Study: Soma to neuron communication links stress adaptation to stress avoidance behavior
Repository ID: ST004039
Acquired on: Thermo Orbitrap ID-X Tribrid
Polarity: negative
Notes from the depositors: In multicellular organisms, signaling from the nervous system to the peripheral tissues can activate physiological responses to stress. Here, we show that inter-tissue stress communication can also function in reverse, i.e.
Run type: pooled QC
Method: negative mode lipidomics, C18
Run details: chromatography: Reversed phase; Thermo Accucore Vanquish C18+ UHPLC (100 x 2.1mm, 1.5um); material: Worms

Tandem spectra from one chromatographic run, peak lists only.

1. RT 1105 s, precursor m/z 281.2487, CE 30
- 281.2487[100]
- 116.9725[1]

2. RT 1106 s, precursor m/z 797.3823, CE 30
- 614.3470[35]
- 481.2267[35]
- 152.0374[29]
- 112.9860[100]

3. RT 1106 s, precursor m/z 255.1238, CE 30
- 173.0450[100]

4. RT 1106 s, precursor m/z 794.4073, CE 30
- 249.5501[100]
- 118.1912[89]
- 116.2787[99]

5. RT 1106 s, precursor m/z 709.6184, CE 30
- 650.6114[100]
- 619.5870[42]
- 408.3891[15]
- 129.0092[7]
- 109.9568[7]

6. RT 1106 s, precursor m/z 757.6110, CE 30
- 305.2515[15]
- 304.2375[21]
- 303.2334[100]
- 284.2685[9]
- 277.2192[27]
- 152.9962[17]
- 117.9496[7]

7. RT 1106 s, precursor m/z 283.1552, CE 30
- 201.0250[100]

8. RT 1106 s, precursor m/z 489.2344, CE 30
- 257.2740[39]
- 193.6436[47]
- 153.3399[35]
- 69.2308[47]
- 59.0138[100]

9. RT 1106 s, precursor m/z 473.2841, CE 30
- 473.2799[100]
- 238.0334[9]
- 59.0140[29]

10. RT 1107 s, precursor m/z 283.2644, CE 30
- 283.2643[100]
- 201.0242[1]

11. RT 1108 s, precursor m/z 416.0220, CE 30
- 379.9333[16]
- 87.0089[20]
- 86.4524[17]
- 83.6367[14]
- 67.1573[16]
- 59.0139[100]

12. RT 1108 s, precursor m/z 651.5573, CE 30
- 630.7499[82]
- 603.5907[90]
- 591.5843[100]

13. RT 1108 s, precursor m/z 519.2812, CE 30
- 473.4108[54]
- 302.9171[69]
- 117.1458[51]
- 59.0140[100]
- 56.9857[57]

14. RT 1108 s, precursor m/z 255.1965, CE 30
- 255.1986[100]
- 173.0460[12]

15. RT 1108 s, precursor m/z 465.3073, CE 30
- 405.2876[37]
- 99.0465[11]
- 61.9882[12]
- 59.0139[100]

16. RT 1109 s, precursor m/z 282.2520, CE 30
- 282.2522[100]
- 201.0265[14]
- 122.8013[6]
- 79.2408[7]
- 55.1057[6]
- 52.7823[6]

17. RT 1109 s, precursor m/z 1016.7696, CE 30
- 1016.7613[75]
- 303.2341[17]
- 301.2170[100]
- 269.2491[38]
- 257.2272[20]
- 147.9879[13]

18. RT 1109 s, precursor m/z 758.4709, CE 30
- 618.2702[7]
- 305.2492[23]
- 303.2331[100]
- 295.2664[8]
- 284.2687[9]
- 283.2670[7]
- 277.2193[23]
- 275.2020[12]
- 232.9221[7]
- 198.2498[8]
- 152.9962[14]

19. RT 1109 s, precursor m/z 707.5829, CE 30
- 650.7654[98]
- 476.1200[96]
- 212.4967[94]
- 100.9354[100]

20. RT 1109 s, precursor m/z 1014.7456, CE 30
- 459.7286[45]
- 301.2170[100]
- 281.2478[83]
- 170.9750[35]

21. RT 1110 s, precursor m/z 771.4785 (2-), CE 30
- 439.2261[13]
- 304.2365[17]
- 303.2332[100]
- 152.9959[12]

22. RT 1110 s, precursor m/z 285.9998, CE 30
- 141.8454[15]
- 141.1281[16]
- 59.0138[100]

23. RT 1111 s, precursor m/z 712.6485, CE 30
- 654.6359[11]
- 653.6283[100]
- 652.6313[19]
- 295.2096[7]

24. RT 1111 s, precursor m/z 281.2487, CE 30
- 281.2487[100]
- 116.9724[1]

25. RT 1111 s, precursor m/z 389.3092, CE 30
- 369.2845[3]
- 77.1538[2]
- 59.0138[100]

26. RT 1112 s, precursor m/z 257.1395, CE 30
- 257.1421[100]
- 248.9496[35]
- 195.1767[32]
- 155.0714[43]
- 97.0653[36]
- 87.0090[68]
- 59.0140[47]
- 57.0345[33]

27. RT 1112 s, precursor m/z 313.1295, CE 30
- 243.9502[27]
- 161.8550[27]
- 91.0223[59]
- 59.0139[100]

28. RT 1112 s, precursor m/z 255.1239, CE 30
- 173.0452[100]

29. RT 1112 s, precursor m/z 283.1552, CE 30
- 201.0255[100]

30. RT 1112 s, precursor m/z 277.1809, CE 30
- 277.1835[100]
- 217.1107[18]
- 123.9442[21]
- 59.0139[36]

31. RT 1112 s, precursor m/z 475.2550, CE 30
- 244.9760[68]
- 141.1881[29]
- 59.0140[100]

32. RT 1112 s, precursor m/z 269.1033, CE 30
- 255.7454[89]
- 187.7991[100]

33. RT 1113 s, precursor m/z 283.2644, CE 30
- 283.2644[100]
- 201.0256[1]

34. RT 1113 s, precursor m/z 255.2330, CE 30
- 255.2328[100]
- 173.0463[1]

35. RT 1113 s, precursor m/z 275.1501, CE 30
- 275.1520[94]
- 185.1305[35]
- 146.1873[32]
- 80.8854[36]
- 59.0138[100]

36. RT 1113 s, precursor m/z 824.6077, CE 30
- 159.9767[2]
- 159.0667[4]
- 158.9755[63]
- 115.9212[2]
- 101.9339[2]
- 100.9335[100]
- 97.0662[4]

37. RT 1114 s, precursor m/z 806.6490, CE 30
- 664.6295[4]
- 149.7586[2]
- 141.0169[100]

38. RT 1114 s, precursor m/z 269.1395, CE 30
- 269.2496[100]
- 269.2133[72]
- 269.1758[22]
- 268.2391[11]

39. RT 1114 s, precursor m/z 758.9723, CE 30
- 663.8977[19]
- 363.9543[20]
- 305.2502[23]
- 303.2328[100]
- 285.2724[44]
- 284.2688[51]
- 283.2652[42]
- 277.2195[39]
- 152.9958[52]
- 122.0331[23]
- 121.0300[66]
- 97.8522[23]

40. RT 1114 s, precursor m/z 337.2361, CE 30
- 255.2324[100]
- 109.4378[20]
- 74.4990[19]
- 63.6700[15]
- 61.8311[16]

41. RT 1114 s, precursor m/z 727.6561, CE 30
- 668.6442[4]
- 667.6385[100]
- 667.4894[3]
- 666.6326[20]
- 665.6271[6]
- 649.6346[3]
- 619.6232[3]
- 437.4191[6]
- 436.4154[5]
- 425.4204[8]
- 424.4167[7]
- 423.4064[2]
- 382.3787[3]
- 381.3792[4]
- 281.2498[6]
- 254.2211[2]
- 253.2186[4]
- 115.1329[2]

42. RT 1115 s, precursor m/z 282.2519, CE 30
- 282.2524[100]
- 251.4503[7]
- 153.5976[7]
- 138.3363[6]

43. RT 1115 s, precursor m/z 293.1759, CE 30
- 293.1778[75]
- 249.1870[50]
- 193.1605[100]
- 187.7580[21]
- 165.5919[20]
- 163.7053[19]
- 123.3173[22]
- 101.7908[22]
- 55.6248[20]
- 54.1681[20]

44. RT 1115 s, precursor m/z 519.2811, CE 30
- 284.8936[54]
- 113.0608[59]
- 82.8751[53]
- 59.0139[100]

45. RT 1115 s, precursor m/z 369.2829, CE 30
- 99.0090[88]
- 78.0195[52]
- 59.0137[100]

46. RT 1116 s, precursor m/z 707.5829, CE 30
- 664.6237[100]
- 608.4819[56]
- 162.4453[55]
- 158.9763[73]
- 151.2131[68]
- 86.5970[67]
- 81.4740[62]

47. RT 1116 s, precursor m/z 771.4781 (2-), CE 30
- 1273.2382[2]
- 914.0325[2]
- 440.2262[3]
- 439.2264[11]
- 304.2361[19]
- 303.2330[100]
- 303.1893[5]
- 295.2679[3]
- 259.2448[4]
- 152.9961[9]

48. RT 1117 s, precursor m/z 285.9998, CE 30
- 201.9783[27]
- 151.9294[21]
- 59.0138[100]

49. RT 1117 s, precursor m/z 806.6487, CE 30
- 425.2671[62]
- 194.0625[54]
- 141.0177[100]
- 134.9912[47]

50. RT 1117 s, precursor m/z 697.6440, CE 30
- 679.6413[23]
- 637.6223[15]
- 467.4270[48]
- 466.4287[12]
- 455.4312[74]
- 454.4248[30]
- 412.3885[100]
- 411.3873[90]
- 410.4063[12]
- 393.3816[15]
- 366.3834[28]
- 365.3806[24]
- 271.2511[15]
- 270.2452[18]
- 254.2217[12]
- 253.2182[28]
- 241.2198[21]
- 209.8771[14]

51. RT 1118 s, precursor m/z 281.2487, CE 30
- 281.2487[100]
- 195.6319[2]

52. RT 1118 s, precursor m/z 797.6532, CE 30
- 767.5887[100]
- 604.5532[57]
- 95.2562[56]
- 86.9480[58]

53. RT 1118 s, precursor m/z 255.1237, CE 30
- 255.2328[100]
- 255.1984[7]
- 255.1622[1]
- 255.1227[1]

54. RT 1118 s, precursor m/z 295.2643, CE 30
- 295.2652[100]
- 251.2010[19]

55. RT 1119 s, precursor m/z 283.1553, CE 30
- 201.0258[100]

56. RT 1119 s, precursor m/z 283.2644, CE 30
- 283.2643[100]
- 201.0245[1]

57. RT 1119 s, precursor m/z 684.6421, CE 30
- 625.6267[100]
- 280.0225[14]
- 104.0011[13]
- 97.4395[15]
- 75.4703[17]

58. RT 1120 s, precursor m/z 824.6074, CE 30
- 364.2459[22]
- 158.9756[57]
- 100.9342[100]

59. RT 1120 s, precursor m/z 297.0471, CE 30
- 215.1801[52]
- 215.0921[58]
- 121.0300[100]

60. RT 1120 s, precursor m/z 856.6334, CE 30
- 503.4817[14]
- 466.8738[11]
- 280.1521[12]
- 158.9755[93]
- 124.0207[12]
- 100.9335[100]
- 98.1263[11]

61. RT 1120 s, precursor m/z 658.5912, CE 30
- 478.0885[100]
- 273.2156[100]
- 210.1698[85]
- 137.8810[97]

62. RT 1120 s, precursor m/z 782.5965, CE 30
- 777.1082[9]
- 722.6702[17]
- 249.9464[9]
- 221.1382[9]
- 167.9365[9]
- 158.9755[80]
- 108.8644[8]
- 103.8749[8]
- 100.9336[100]

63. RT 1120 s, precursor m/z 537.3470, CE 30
- 497.5454[45]
- 477.3274[83]
- 393.4774[45]
- 196.0151[44]
- 148.9521[42]
- 67.9932[44]
- 61.9883[47]
- 59.0138[100]

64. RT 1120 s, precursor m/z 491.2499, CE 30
- 296.8353[48]
- 228.9620[42]
- 133.0710[42]
- 59.0138[100]
- 57.9954[41]

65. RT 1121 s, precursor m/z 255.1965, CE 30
- 255.1985[100]
- 173.0452[23]

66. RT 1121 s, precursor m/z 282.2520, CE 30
- 282.2521[100]
- 211.2230[6]
- 201.0269[7]
- 149.0908[7]
- 133.1210[7]
- 84.9588[7]
- 61.9029[6]

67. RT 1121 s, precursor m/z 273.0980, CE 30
- 273.1001[55]
- 213.0765[62]
- 153.0236[26]
- 143.0725[29]
- 87.0090[51]
- 59.0139[100]

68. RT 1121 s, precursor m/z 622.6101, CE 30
- 622.6146[100]
- 590.5919[18]
- 574.5948[13]
- 394.3708[10]
- 392.3919[6]
- 378.3739[50]
- 353.3430[7]
- 335.3309[16]
- 225.2240[6]

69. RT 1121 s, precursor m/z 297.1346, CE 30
- 121.0295[100]

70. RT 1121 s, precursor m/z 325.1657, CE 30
- 325.1640[100]
- 237.0023[70]

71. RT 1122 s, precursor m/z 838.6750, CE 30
- 396.1635[16]
- 173.0455[100]
- 126.9861[16]
- 94.3663[18]
- 91.3862[14]

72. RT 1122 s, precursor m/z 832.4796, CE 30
- 731.4213[97]
- 411.3890[100]
- 280.8339[82]
- 125.0422[95]

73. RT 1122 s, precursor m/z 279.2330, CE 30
- 279.2331[100]
- 194.0437[8]
- 126.8725[7]
- 98.9214[7]
- 70.0069[7]

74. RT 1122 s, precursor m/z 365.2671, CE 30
- 365.2700[16]
- 283.2643[100]
- 231.2796[12]
- 134.0203[12]
- 121.1404[11]
- 66.9041[11]
